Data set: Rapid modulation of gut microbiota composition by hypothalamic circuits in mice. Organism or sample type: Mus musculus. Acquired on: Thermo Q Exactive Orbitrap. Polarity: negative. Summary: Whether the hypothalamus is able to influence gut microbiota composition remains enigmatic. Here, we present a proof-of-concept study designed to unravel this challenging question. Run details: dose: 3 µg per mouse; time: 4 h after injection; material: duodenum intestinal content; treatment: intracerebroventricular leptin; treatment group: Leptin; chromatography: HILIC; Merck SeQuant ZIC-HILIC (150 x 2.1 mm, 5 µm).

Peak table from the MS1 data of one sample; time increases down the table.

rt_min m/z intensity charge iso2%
15.91 159.9731 4.9e4 - -
15.91 148.9713 4.7e4 - -
15.91 217.1199 3.9e4 - -
15.91 84.9912 3.3e4 - -
15.91 152.9971 3.2e4 - -
15.91 191.8562 3.2e4 - -
15.91 218.1038 2.7e4 - -
15.96 125.0257 7.8e4 - -
15.96 479.2473 6.4e4 - -
15.96 220.9631 4.6e4 - -
15.96 249.9423 3.9e4 - -
15.96 176.0395 3.4e4 - -
15.96 160.0416 2.7e4 - -
15.96 199.0728 2.6e4 - -
16.01 258.1820 5.8e5 - -
16.01 91.0281 4.2e5 - -
16.01 203.9373 8.1e4 - -
16.01 146.0664 3.9e4 - -
16.01 129.0329 3.5e4 - -
16.06 257.0714 4.5e5 - -
16.06 90.9940 1.3e5 - -
16.06 125.0006 3.9e4 - -
16.12 331.1138 4.4e5 - -
16.12 155.0604 2.3e5 - -
16.12 190.0397 2.1e5 - -
16.12 274.0112 7.7e4 - -
16.12 231.0618 6.6e4 - -
16.12 246.9878 5.6e4 - -
16.12 304.2363 5.4e4 - -
16.12 268.0548 5.3e4 - -
16.12 268.0424 4.1e4 - -
16.17 226.0697 4.6e5 - -
16.17 222.0500 4.6e5 1 -
16.17 318.1430 4.5e5 - -
16.17 239.0401 3.8e5 - -
16.17 162.0711 1.3e5 - -
16.17 137.0368 1.2e5 - -
16.17 252.0392 1.0e5 - -
16.17 294.9901 8.2e4 - -
16.17 162.0777 6.7e4 - -
16.17 199.0510 4.8e4 - -
16.17 214.0185 4.3e4 - -
16.17 306.0763 4.2e4 - -
16.17 137.0468 4.2e4 - -
16.17 171.0672 3.7e4 - -
16.23 212.0215 1.3e5 - -
16.23 248.0511 7.1e4 - -
16.23 91.9908 6.9e4 - -
16.23 96.0100 5.7e4 - -
16.23 82.9466 5.4e4 - -
16.23 226.1202 4.7e4 - -
16.23 116.9085 4.0e4 - -
16.23 203.0836 3.0e4 - -
16.28 182.9829 1.3e5 - -
16.28 182.9976 1.1e5 - -
16.28 290.0369 1.1e5 - -
16.28 120.0137 3.8e4 - -
16.33 229.1559 4.4e4 - -
16.33 91.0374 3.4e4 - -
16.33 199.1096 3.2e4 - -
16.33 177.0413 3.0e4 - -
16.33 469.2782 2.5e4 - -
16.39 229.0057 9.3e4 - -
16.39 187.0985 7.4e4 - -
16.39 251.1149 6.7e4 - -
16.39 325.2386 5.0e4 - -
16.39 119.0362 4.4e4 - -
16.39 190.0553 3.7e4 - -
16.44 345.2146 3.1e5 - -
16.44 185.0131 7.0e4 - -
16.44 408.2103 6.4e4 - -
16.44 115.0161 4.3e4 - -
16.50 219.1104 6.3e5 - -
16.50 241.0921 4.1e5 - -
16.50 131.0838 3.6e5 - -
16.50 182.9862 2.6e5 - -
16.50 236.1002 2.4e5 - -
16.50 533.1048 2.4e5 - -
16.50 183.1135 1.8e5 - -
16.50 258.0820 9.1e4 - -
16.50 276.1388 8.0e4 - -
16.50 91.0229 7.6e4 - -
16.50 313.0985 5.9e4 - -
16.50 153.0316 4.0e4 - -
16.55 386.2409 1.1e5 - -
16.55 309.0794 7.4e4 - -
16.55 88.0412 6.0e4 - -
16.55 134.0010 3.5e4 - -
16.55 82.9466 3.4e4 - -
16.55 156.0789 3.3e4 - -
16.60 194.9249 4.9e4 - -
16.60 144.9930 4.1e4 - -
16.60 170.0470 2.8e4 - -
16.66 272.1726 9.3e4 - -
16.66 233.9306 2.9e4 - -
16.71 255.1099 5.6e5 - -
16.71 90.9809 4.5e5 - -
16.71 91.0281 4.1e5 - -
16.71 187.8618 2.8e5 - -
16.71 102.0207 2.4e5 - -
16.71 160.8430 2.0e5 - -
16.71 573.2099 7.6e4 - -
16.71 229.0061 7.0e4 - -
16.71 164.9486 5.5e4 - -
16.71 162.9834 3.5e4 - -
16.76 225.0999 5.8e5 - -
16.76 288.0946 2.2e5 - -
16.76 162.8403 1.7e5 - -
16.76 189.8589 1.4e5 - -
16.76 214.8806 9.5e4 - -
16.76 438.2104 3.6e4 - -
16.82 568.3099 2.2e5 - -
16.82 346.0564 3.9e4 - -
16.82 184.0735 3.1e4 - -
16.87 68.9958 3.5e5 - -
16.87 283.1044 1.2e5 - -
16.87 118.9053 4.6e4 - -
16.92 90.9815 4.3e5 - -
16.92 235.9539 3.6e5 - -
16.92 340.1626 1.1e5 - -
16.92 172.9588 7.7e4 - -
16.92 291.0285 7.5e4 - -
16.92 194.0831 7.1e4 - -
16.92 142.9830 6.2e4 - -
16.92 213.0870 4.4e4 - -
16.98 145.0995 4.0e5 - -
16.98 208.9352 1.1e5 - -
16.98 229.0060 7.1e4 - -
16.98 450.2864 4.4e4 - -
16.98 237.9506 3.7e4 - -
16.98 210.9322 3.4e4 - -
17.03 244.1667 2.4e5 - -
17.03 182.9982 1.1e5 - -
17.03 176.0395 3.9e4 - -
17.08 182.9827 1.5e5 - -
17.08 169.0629 4.0e4 - -
17.08 310.9318 3.7e4 - -
17.14 225.0998 5.7e5 - -
17.14 269.0882 5.3e4 - -
17.14 188.9338 3.2e4 - -
17.14 134.0507 3.1e4 - -
17.19 255.1099 8.3e5 - -
17.19 178.0520 3.6e4 - -
17.19 172.8688 3.0e4 - -
17.24 318.1057 1.7e5 - -
17.24 114.9911 3.8e4 - -
17.30 296.9817 6.8e4 - -
17.30 88.0045 4.4e4 - -
17.30 183.0050 3.8e4 - -
17.35 160.0626 3.5e4 - -
17.40 118.9054 4.7e4 - -
17.40 62.9853 3.4e4 - -
17.46 229.0045 9.4e4 - -
17.46 145.9510 5.2e4 - -
17.46 118.0241 4.7e4 - -
17.46 142.9764 4.3e4 - -
17.46 265.9505 3.1e4 - -
17.46 190.0191 2.9e4 - -
17.46 327.0952 2.8e4 - -
17.51 211.0844 2.7e5 - -
17.51 401.2916 5.1e4 - -
17.51 236.9537 3.7e4 - -
17.51 325.2385 3.1e4 - -
17.56 282.1206 2.9e5 - -
17.56 331.1012 6.8e4 - -
17.62 345.1165 7.9e4 - -
17.62 137.0468 6.4e4 - -
17.62 240.9110 4.9e4 - -
17.62 84.0097 4.4e4 - -
17.62 146.9246 4.3e4 - -
17.62 139.0050 3.3e4 - -
17.62 199.8876 2.9e4 - -
17.67 90.9808 4.7e5 - -
17.67 268.1050 2.6e5 - -
17.67 313.2386 8.7e4 - -
17.67 229.0061 7.3e4 - -
17.67 141.0319 7.2e4 - -
17.67 213.1249 4.0e4 - -
17.67 177.0412 3.6e4 - -
17.67 135.0519 3.0e4 - -
17.67 135.0463 2.4e4 - -
17.73 274.0789 4.8e4 - -
17.73 295.2280 4.0e4 - -
17.73 162.9836 3.3e4 - -
17.78 241.0945 4.5e5 1 -
17.78 304.0897 7.4e4 - -
17.78 326.0720 5.0e4 - -
17.78 143.0725 2.6e4 - -
17.83 91.0271 3.6e5 - -
17.83 182.9971 1.1e5 - -
17.83 611.2567 5.7e4 - -
17.83 176.9179 5.2e4 - -
17.83 146.9726 4.7e4 - -
17.89 217.9923 4.9e4 - -
17.89 94.9726 4.6e4 - -
17.89 453.3047 4.0e4 - -
17.94 244.1415 1.7e5 - -
17.94 235.9265 9.6e4 - -
17.94 342.1415 8.2e4 - -
17.94 329.1833 7.9e4 - -
